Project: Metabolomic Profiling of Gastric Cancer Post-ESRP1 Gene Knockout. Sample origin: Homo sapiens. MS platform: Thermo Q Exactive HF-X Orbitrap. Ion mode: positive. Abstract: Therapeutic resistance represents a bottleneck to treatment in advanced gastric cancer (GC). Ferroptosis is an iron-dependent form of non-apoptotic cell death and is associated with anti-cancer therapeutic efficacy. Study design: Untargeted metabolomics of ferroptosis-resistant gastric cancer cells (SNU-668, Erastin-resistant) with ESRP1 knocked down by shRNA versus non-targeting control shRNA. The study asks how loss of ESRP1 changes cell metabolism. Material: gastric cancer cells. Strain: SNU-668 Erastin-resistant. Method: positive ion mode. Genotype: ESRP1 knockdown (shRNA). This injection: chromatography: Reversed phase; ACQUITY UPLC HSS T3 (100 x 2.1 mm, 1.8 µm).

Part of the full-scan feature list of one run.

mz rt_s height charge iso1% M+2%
134.1176 31 1.6e6 - - -
144.1258 31 1.5e6 - - -
288.2275 31 1.1e6 - - -
374.2137 31 1.0e6 - - -
227.0636 31 9.5e5 - - -
369.2489 31 9.2e5 - - -
86.9932 31 7.8e5 - - -
255.1446 31 7.7e5 - - -
160.1331 31 9.5e6 - - -
130.0863 31 9.3e6 - - -
134.0270 31 6.0e6 - - -
224.1278 31 4.8e6 - - -
173.0919 31 4.2e6 - - -
384.9800 31 3.2e6 - - -
370.0508 31 3.0e6 - - -
187.1076 31 3.0e6 - - -
386.0461 31 2.9e6 - - -
347.0242 31 2.4e6 - - -
260.0528 31 2.4e6 - - -
335.0941 31 2.2e6 - - -
369.0063 31 2.0e6 - - -
272.1711 31 1.7e6 - - -
217.1657 31 1.6e6 - - -
304.1604 31 1.3e6 - - -
362.9982 31 1.3e6 - - -
161.0920 31 1.2e6 - - -
245.1128 31 1.2e6 - - -
244.1288 31 1.1e6 - - -
408.0282 31 1.0e6 - - -
274.1868 31 9.7e5 - - -
301.1498 31 9.7e5 - - -
112.0507 31 9.6e5 - - -
324.0586 31 9.6e5 - - -
362.0140 31 9.4e5 - - -
244.1653 31 9.2e5 - - -
191.1027 31 9.2e5 - - -
408.0072 31 8.2e5 - - -
383.9965 31 7.8e5 - - -
85.0288 31 3.7e6 - - -
241.1543 31 2.4e6 - - -
230.1860 31 2.2e6 - - -
386.0246 31 1.3e6 - - -
217.0679 31 1.2e6 - - -
230.1133 31 1.1e6 - - -
424.0023 31 1.1e6 - - -
158.9639 31 1.1e6 - - -
269.1603 31 9.6e5 - - -
392.0332 31 7.7e5 - - -
122.9246 32 2.9e6 - - -
175.1076 32 2.7e6 - - -
106.9508 32 2.1e6 - - -
194.1174 32 1.8e6 - - -
322.0542 32 1.6e6 - - -
232.8962 32 1.4e6 - - -
313.0511 32 9.7e5 - - -
248.8701 32 8.4e5 - - -
90.9771 32 6.9e6 - - -
140.0681 32 4.8e6 - - -
176.9996 32 4.4e6 - - -
156.0421 32 3.7e6 - - -
181.0094 32 2.6e6 - - -
162.0500 32 2.6e6 - - -
178.0239 32 1.8e6 - - -
196.9834 32 1.7e6 - - -
175.9985 32 1.0e6 - - -
292.8098 32 8.1e5 - - -
86.0969 33 4.0e6 - - -
160.9200 33 1.1e6 - - -
312.7944 33 9.7e5 - - -
174.8958 33 6.7e6 - - -
278.8803 33 5.2e6 - - -
347.9952 33 3.3e6 - - -
292.0731 33 2.3e6 - - -
226.0447 33 1.9e6 - - -
124.9998 33 1.7e6 - - -
201.9639 33 1.5e6 - - -
185.9900 33 1.3e6 - - -
194.0219 33 1.2e6 - - -
327.9562 33 1.1e6 - - -
219.1337 33 1.0e6 - - -
358.8206 33 1.0e6 - - -
284.8882 33 9.7e5 - - -
333.9645 33 8.9e5 - - -
135.0028 34 9.4e6 - - -
341.9873 34 4.6e6 - - -
150.9767 34 4.3e6 - - -
204.0628 34 4.2e6 - - -
164.0081 34 2.7e6 - - -
220.0367 34 2.4e6 - - -
461.9454 34 1.8e6 - - -
445.9716 34 1.6e6 - - -
83.0608 34 1.2e6 - - -
179.9821 34 1.1e6 - - -
176.8939 34 1.1e6 - - -
242.0184 34 1.1e6 - - -
184.1188 34 1.0e6 - - -
166.9505 34 1.0e6 - - -
190.0819 34 9.9e5 - - -
235.0920 34 9.1e5 - - -
192.0321 34 8.8e5 - - -
220.0189 34 8.5e5 - - -
90.0570 34 7.9e5 - - -
90.0917 34 7.7e5 - - -
134.0447 34 1.1e7 - - -
326.0134 34 7.6e6 - - -
262.9064 34 3.5e6 - - -
88.0397 34 2.4e6 - - -
304.0314 34 2.3e6 - - -
398.8387 34 1.9e6 - - -
88.0220 34 1.5e6 - - -
382.8647 34 1.3e6 - - -
87.0557 34 1.2e6 - - -
116.0344 34 1.2e6 - - -
178.9925 34 1.1e6 - - -
132.0655 34 1.1e6 - - -
389.1201 34 1.1e6 - - -
329.0033 34 1.0e6 - - -
74.0242 34 8.9e5 - - -
235.9928 34 8.5e5 - - -
297.9669 34 8.5e5 - - -
216.0627 34 7.9e5 - - -
330.0722 35 1.1e7 1 10 -
103.1120 35 5.6e6 - - -
218.1384 35 5.2e6 - - -
346.0469 35 5.0e6 - - -
198.0370 35 4.3e6 - - -
352.0541 35 2.6e6 - - -
142.0263 35 2.4e6 - - -
294.8542 35 2.2e6 - - -
374.0361 35 2.0e6 - - -
178.0530 35 1.9e6 - - -
313.0289 35 1.9e6 - - -
152.0317 35 1.8e6 - - -
186.0772 35 1.5e6 - - -
131.0532 35 1.5e6 - - -
116.0761 35 1.3e6 - - -
360.0316 35 1.2e6 - - -
489.1132 35 1.2e6 - - -
284.0984 35 9.4e5 - - -
233.1494 35 8.5e5 - - -
246.1444 35 8.1e5 - - -
219.0471 35 8.0e5 - - -
229.1543 35 8.0e5 - - -
414.8129 35 7.9e5 - - -
170.0575 35 7.8e5 - - -
165.0545 35 1.2e7 1 11 -
123.0441 35 6.7e6 - - -
269.0875 35 4.6e6 - - -
267.0582 35 4.3e6 - - -
295.0657 35 3.8e6 - - -
138.0428 35 3.3e6 - - -
147.0439 35 3.3e6 - - -
119.0492 35 3.3e6 - - -
148.0425 35 2.9e6 - - -
189.1231 35 2.4e6 - - -
344.0578 35 2.4e6 - - -
368.0285 35 2.0e6 - - -
252.1085 35 1.5e6 - - -
213.1230 35 1.4e6 - - -
162.0760 35 1.4e6 - - -
427.1075 35 1.3e6 - - -
271.0741 35 1.2e6 - - -
310.1752 35 1.1e6 - - -
387.0165 35 1.1e6 - - -
173.0783 35 1.0e6 - - -
327.0792 35 8.9e5 - - -
283.0322 35 8.8e5 - - -
366.0396 35 8.1e5 - - -
443.0814 35 8.0e5 - - -
86.0968 36 1.2e7 - - -
104.0531 36 7.6e6 - - -
82.0656 36 7.1e6 - - -
114.0915 36 4.7e6 - - -
95.0495 36 2.8e6 - - -
311.0394 36 2.5e6 - - -
254.1243 36 1.9e6 - - -
318.1188 36 1.6e6 - - -
286.0961 36 1.2e6 - - -
214.0109 36 8.7e5 - - -
256.8983 36 8.2e5 - - -
273.0838 36 8.0e5 - - -
142.0348 36 2.3e6 - - -
151.0577 36 1.4e6 - - -
154.0472 36 1.2e6 - - -
652.0506 36 8.6e5 - - -
90.5262 36 7.8e5 - - -
105.0732 37 2.6e6 - - -
75.0809 37 1.5e6 - - -
668.0248 37 9.2e5 - - -
86.0969 37 1.2e7 - - -
214.0920 37 8.8e5 - - -
161.0657 38 9.5e5 - - -
103.1120 38 7.5e6 - - -
203.2228 38 6.4e6 1 11 -
128.0192 38 5.1e6 - - -
630.0697 38 8.6e5 - - -
106.0501 38 5.2e6 - - -
129.1386 38 1.6e6 - - -
112.1122 38 9.2e5 - - -
426.9902 39 1.2e6 - - -
86.0968 39 1.0e7 - - -
105.0035 39 4.4e6 - - -
157.0105 39 1.2e6 - - -
145.0344 39 9.1e5 - - -
256.2629 39 8.5e5 - - -
147.0501 40 4.0e6 1 12 15
86.9931 40 2.7e6 - - -
119.0190 40 1.6e6 - - -
129.0397 40 1.0e6 - - -
113.0085 40 9.6e5 - - -
166.9954 40 9.1e5 - - -
88.0761 40 7.4e6 - - -
249.0450 40 3.3e6 1 19 16
347.0242 40 2.4e6 - - -
160.0141 40 2.1e6 - - -
131.0189 40 1.9e6 - - -
120.9662 40 1.5e6 - - -
85.1016 40 1.2e6 - - -
362.9981 40 1.0e6 - - -
193.0019 40 9.4e5 - - -
73.0473 41 5.2e6 - - -
119.0857 41 4.0e6 - - -
73.0653 41 3.2e6 - - -
189.0969 41 2.2e6 - - -
179.0217 41 2.1e6 - - -
223.0633 41 1.8e6 - - -
325.0424 41 1.4e6 - - -
132.0767 41 1.1e7 - - -
103.1120 41 8.8e6 - - -
113.0598 41 9.7e5 - - -
156.9745 41 9.2e5 - - -
177.0242 42 1.4e7 - - -
105.0035 42 4.3e6 1 16 16
228.9954 42 2.8e6 1 18 18
174.9916 42 2.4e6 - - -
254.1242 42 2.4e6 - - -
210.9849 42 1.7e6 - - -
137.0393 42 1.0e6 - - -
219.0710 42 3.5e6 - - -
81.0703 42 2.3e6 - - -
137.0593 42 2.1e6 - - -
79.0758 42 2.0e6 - - -
136.0756 43 5.7e6 - - -
70.0657 43 2.0e6 - - -
151.0574 44 9.9e5 - - -
324.0584 44 2.0e6 - - -
137.0153 44 1.1e6 - - -
269.1603 44 8.9e5 - - -
348.0696 45 1.2e7 1 9 -
178.0530 45 2.7e6 - - -
136.0617 45 2.5e6 - - -
112.0507 45 2.5e6 - - -
161.0112 45 2.5e6 - - -
137.0393 45 1.6e6 - - -
370.0514 45 1.5e6 - - -
203.0398 45 1.4e6 - - -
124.0393 45 1.0e6 - - -
205.0285 45 9.6e5 - - -
304.1604 45 7.9e5 - - -
200.0401 45 3.6e6 1 12 21
386.0464 45 3.6e6 - - -
172.0400 45 2.7e6 - - -
402.0203 45 1.9e6 - - -
87.0267 45 1.9e6 - - -
221.0503 45 1.9e6 - - -
428.0359 45 1.5e6 - - -
219.1336 45 1.2e6 - - -
153.1272 45 1.1e6 - - -
203.1387 45 8.9e5 - - -
233.9818 45 8.6e5 - - -
230.1132 45 8.5e5 - - -
331.0756 45 8.3e5 - - -
233.0587 45 8.2e5 - - -
208.6159 45 8.2e5 - - -
158.0446 45 7.7e5 - - -
104.0531 46 1.1e7 - - -
198.0371 46 4.3e6 - - -
148.0425 46 3.7e6 - - -
176.0551 46 3.1e6 - - -
286.0962 46 3.0e6 - - -
151.0577 46 1.8e6 - - -
137.0749 46 1.3e6 - - -
214.0109 46 1.3e6 - - -
115.0286 46 8.9e5 - - -
346.0465 46 4.7e6 - - -
256.9907 46 8.4e5 - - -
179.0482 46 1.5e6 - - -
368.0282 46 1.2e6 - - -
82.0656 47 9.6e6 - - -
330.0722 47 8.7e6 - - -
136.0756 47 8.1e6 - - -
137.0592 47 2.4e6 - - -
352.0541 47 1.3e6 - - -
135.0804 48 1.0e6 - - -
84.0778 48 9.3e5 - - -
85.0846 48 7.2e6 - - -
119.0492 48 2.2e6 - - -
283.2819 48 8.2e5 - - -
124.0587 49 9.5e6 - - -
87.1002 49 2.7e6 - - -
96.0447 49 1.1e6 - - -
182.1035 49 9.5e5 - - -
259.0932 50 1.9e6 - - -
84.0670 50 1.1e6 - - -
128.0193 50 7.5e6 1 6 -
137.0163 50 2.3e6 - - -
664.1157 51 6.6e6 1 27 -
332.5610 51 5.3e6 2 26 -
175.1076 51 4.4e6 - - -
111.1170 51 2.3e6 - - -
137.0739 51 2.3e6 - - -
132.1075 51 1.8e6 - - -
189.1231 51 1.3e6 - - -
686.0973 51 1.1e6 - - -
542.0672 51 8.0e5 - - -
137.0506 51 3.1e6 - - -
137.0557 51 9.8e5 - - -
102.0916 52 5.8e6 - - -
132.0958 52 1.7e6 - - -
225.1311 52 9.9e5 - - -
114.0735 52 7.4e6 - - -
88.1125 52 1.1e6 - - -
273.1607 52 1.0e6 - - -
130.0499 53 1.1e7 - - -
165.0545 53 8.2e6 - - -
311.0394 53 4.5e6 1 16 -
181.0094 53 1.7e6 - - -
223.0310 53 1.1e6 - - -
295.0656 53 1.2e7 1 11 -
138.0428 53 7.6e6 1 8 -
273.0836 53 5.8e6 1 10 -
318.1189 53 3.1e6 1 19 -
119.0492 53 3.0e6 - - -
119.0352 53 2.6e6 - - -
110.0351 53 2.2e6 - - -
205.0203 53 2.1e6 - - -
196.9834 53 1.3e6 - - -
160.0247 53 7.7e5 - - -
103.0950 53 7.7e5 - - -
119.0856 54 3.2e6 - - -
282.1191 54 1.5e6 - - -
246.1444 54 1.1e6 - - -
128.0192 54 7.5e6 - - -
268.1398 54 5.6e6 - - -
136.0757 54 1.4e7 - - -
248.1487 54 1.1e6 - - -
94.0454 55 2.6e6 - - -
81.0533 55 1.4e6 - - -
82.5375 56 7.1e6 - - -
123.0404 56 8.8e5 - - -
132.1309 57 2.3e6 - - -
83.0379 57 1.1e6 - - -
114.0735 57 7.1e6 - - -
73.5323 57 1.3e6 - - -
132.0724 58 2.3e6 - - -
280.0914 58 1.1e6 - - -
119.0492 59 6.2e6 - - -
132.1296 59 3.2e6 - - -
213.1230 59 2.0e6 2 30 -
219.1336 59 1.5e6 - - -
175.0224 59 7.8e5 - - -
95.0495 59 4.3e6 - - -
86.0937 60 1.1e6 - - -
86.1118 60 1.3e6 - - -
91.0546 61 7.2e6 - - -
139.1117 61 1.3e6 - - -
82.0656 61 1.2e7 - - -
313.0509 61 2.1e6 - - -
98.9845 61 9.1e6 - - -
267.0582 61 7.5e6 1 12 -
258.1096 61 5.1e6 1 11 -
245.0763 61 2.6e6 - - -
269.1603 61 1.2e6 - - -
230.1858 61 1.0e6 - - -
387.0168 61 1.0e6 - - -
179.1065 61 8.6e5 - - -
365.0223 61 8.3e5 - - -
113.0347 62 1.2e7 - - -
124.0475 62 1.5e6 - - -
283.0321 62 1.1e6 - - -
83.5363 62 1.5e6 - - -
119.0492 63 1.0e7 1 9 -
344.0580 63 4.8e6 - - -
220.0366 63 3.5e6 1 14 10
453.1703 63 1.2e6 - - -
118.0652 63 1.2e6 - - -
207.9853 63 1.1e6 - - -
366.0397 63 8.3e5 - - -
147.0439 64 9.0e6 1 13 -
322.0761 64 4.7e6 1 13 -
133.0991 64 3.5e6 - - -
137.0595 64 2.7e6 - - -
360.0320 64 2.5e6 1 19 -
107.0493 64 1.5e6 - - -
214.0584 64 8.6e5 - - -
503.1493 64 8.2e5 - - -
91.0546 64 1.1e7 1 9 -
82.0656 64 1.0e7 - - -
98.9845 64 8.3e6 - - -
95.0495 64 7.7e6 1 10 -
